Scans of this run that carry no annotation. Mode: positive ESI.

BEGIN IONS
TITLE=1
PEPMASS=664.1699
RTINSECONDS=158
437.1505 999
566.1913 761
567.1977 473
438.1546 306
231.0424 261
566.2465 238
259.1097 209
147.0657 186
186.8508 183
254.0535 178
535.1164 178
491.1592 170
159.0615 165
358.0920 165
353.0916 162
381.1451 162
325.0972 160
308.0741 154
311.9309 149
293.1033 144
503.1525 144
511.0819 141
664.1716 139
405.0974 136
410.7945 136
565.2252 136
589.7968 136
256.0598 133
END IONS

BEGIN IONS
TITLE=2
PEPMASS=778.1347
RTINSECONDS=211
387.1488 999
288.1204 642
316.1103 585
227.0657 454
245.0738 386
317.1124 341
388.1443 282
341.1447 235
187.0696 221
357.1786 216
133.0777 186
86.1031 181
112.0450 165
486.2197 162
540.2382 162
133.0612 155
609.2947 153
627.5250 139
501.2344 132
356.1612 129
468.2360 129
587.7855 129
369.1486 125
543.7971 125
474.2296 122
623.0662 122
669.0629 122
359.1536 120
END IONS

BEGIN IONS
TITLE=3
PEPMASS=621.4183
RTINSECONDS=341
621.4161 999
359.2558 248
559.1364 201
445.6620 164
351.9872 137
109.0338 135
317.0922 131
149.0249 125
319.1841 121
289.1974 117
409.1367 117
121.0756 115
134.0679 115
126.8960 113
369.1910 113
155.0563 111
292.0847 111
362.9650 111
616.5344 111
562.9786 108
186.1127 106
377.2013 106
118.0525 104
265.1636 104
286.1362 104
390.4810 104
526.9686 104
268.2193 102
END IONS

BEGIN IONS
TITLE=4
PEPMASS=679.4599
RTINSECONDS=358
679.4601 999
663.2913 175
451.1086 132
153.0776 130
561.0557 130
499.0875 127
506.4776 125
643.0368 123
360.1038 120
177.1312 118
313.1330 116
110.0782 114
116.0418 111
177.0122 111
309.1394 111
172.9630 109
384.1512 108
496.2140 108
209.1194 104
620.1227 104
342.8911 102
369.0801 102
374.9692 99
428.1743 99
337.0817 97
436.2866 97
635.4428 94
117.0589 92
END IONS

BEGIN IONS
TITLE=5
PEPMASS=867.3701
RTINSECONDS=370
453.1695 999
454.1724 317
438.1976 260
455.1651 223
492.8633 175
437.1950 172
578.8374 152
455.1956 145
386.2191 140
139.0056 138
95.0923 135
603.0847 135
260.0997 129
631.0912 129
266.8722 126
197.0563 119
438.2364 119
668.8530 119
428.6847 117
541.6306 117
419.1407 113
453.2282 113
865.6180 113
445.1085 110
449.2447 110
496.3029 110
130.9994 106
299.9334 106
END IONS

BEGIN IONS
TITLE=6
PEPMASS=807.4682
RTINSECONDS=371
437.1937 999
438.1953 412
439.1905 247
336.2353 128
512.1251 118
129.1200 108
627.4801 108
140.0666 107
393.2686 103
363.0252 102
358.2500 100
391.2531 95
184.0734 92
267.1544 91
621.9800 91
421.2344 89
393.3059 86
558.1633 86
397.2065 84
278.9324 82
183.1684 81
347.1887 79
399.1938 79
358.7995 78
453.1656 74
650.3865 74
747.1886 74
241.1245 73
END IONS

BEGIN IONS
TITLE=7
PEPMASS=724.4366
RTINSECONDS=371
437.1931 999
438.1935 272
335.2082 147
439.2002 106
453.1648 99
184.0761 93
119.0891 87
437.2645 82
465.2469 77
109.1022 73
407.2527 73
440.1938 73
613.0245 73
234.1626 72
129.1042 70
557.1447 70
383.1853 69
339.1869 68
358.2049 68
312.1931 66
343.2232 65
401.1900 65
586.2443 65
137.0810 64
408.2402 64
502.7397 64
309.1706 62
439.2475 62
END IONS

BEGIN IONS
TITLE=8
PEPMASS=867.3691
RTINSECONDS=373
453.1669 999
454.1699 455
455.1643 266
437.1910 144
543.0093 85
825.2132 84
174.2120 79
839.0151 78
140.0713 70
251.1407 70
522.2330 70
382.2053 69
438.1939 69
391.2469 68
453.2465 68
557.0931 68
733.2301 65
241.0381 64
266.2844 64
369.2121 63
239.1039 62
406.9680 62
265.1180 61
299.9571 60
335.2178 60
121.0908 58
689.1458 58
400.1794 57
END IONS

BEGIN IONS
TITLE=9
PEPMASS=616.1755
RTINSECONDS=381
616.1730 999
557.1619 405
277.1857 205
558.1707 174
337.2276 172
333.2024 165
331.0397 163
591.9135 155
300.7496 146
357.1355 144
252.0899 139
309.1917 139
179.1049 132
361.2783 132
409.1083 132
535.0991 130
281.1046 122
342.1405 118
359.2705 118
409.1847 118
559.1673 118
334.9755 115
397.7694 111
384.2056 106
209.1107 101
296.0557 101
229.1136 97
283.0200 97
END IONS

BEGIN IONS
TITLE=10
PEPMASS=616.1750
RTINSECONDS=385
616.1733 999
557.1615 369
558.1666 107
614.1794 82
337.2648 59
558.2384 50
555.1607 48
539.0052 45
439.2725 44
96.0521 43
454.6955 41
339.2857 40
341.8058 40
575.9992 40
469.2515 39
384.9538 38
416.9778 38
553.9492 38
105.0730 36
374.2148 36
498.1573 36
543.1436 36
559.1769 36
283.0207 36
456.6687 35
213.0439 34
249.1130 34
569.2446 34
END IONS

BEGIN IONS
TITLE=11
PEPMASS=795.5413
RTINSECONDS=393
795.5414 999
473.1915 308
616.1670 192
184.0757 190
567.3258 176
315.1835 174
516.2291 156
690.1432 152
651.5279 149
614.1474 147
715.5912 145
295.1466 143
467.6900 143
500.2649 143
104.1133 138
464.0560 138
115.0824 136
105.1138 134
634.2506 134
558.2903 132
140.0714 127
457.2388 127
458.2846 127
762.3983 127
367.3216 123
548.7266 120
503.1902 118
175.1316 116
END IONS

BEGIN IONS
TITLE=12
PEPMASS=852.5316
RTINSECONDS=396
542.3176 999
104.1147 640
543.3217 388
483.2470 322
485.2577 160
503.1898 115
104.1338 114
146.9825 109
581.2780 104
105.1216 102
519.1805 102
366.2211 99
507.2722 99
484.2499 96
590.4340 94
531.3072 93
544.3176 93
616.2917 93
567.3291 91
456.0953 90
542.8701 86
484.3254 85
337.1288 83
385.2736 83
544.5388 82
566.3084 82
542.4160 80
667.4336 78
END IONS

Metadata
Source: Mus musculus
Instrument: maXis
Run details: sex: female; extract: ethanol-water (9:1); health: healthy; genotype: germ free; method: extraction ethanol-water (9:1); C18 positive ESI
Data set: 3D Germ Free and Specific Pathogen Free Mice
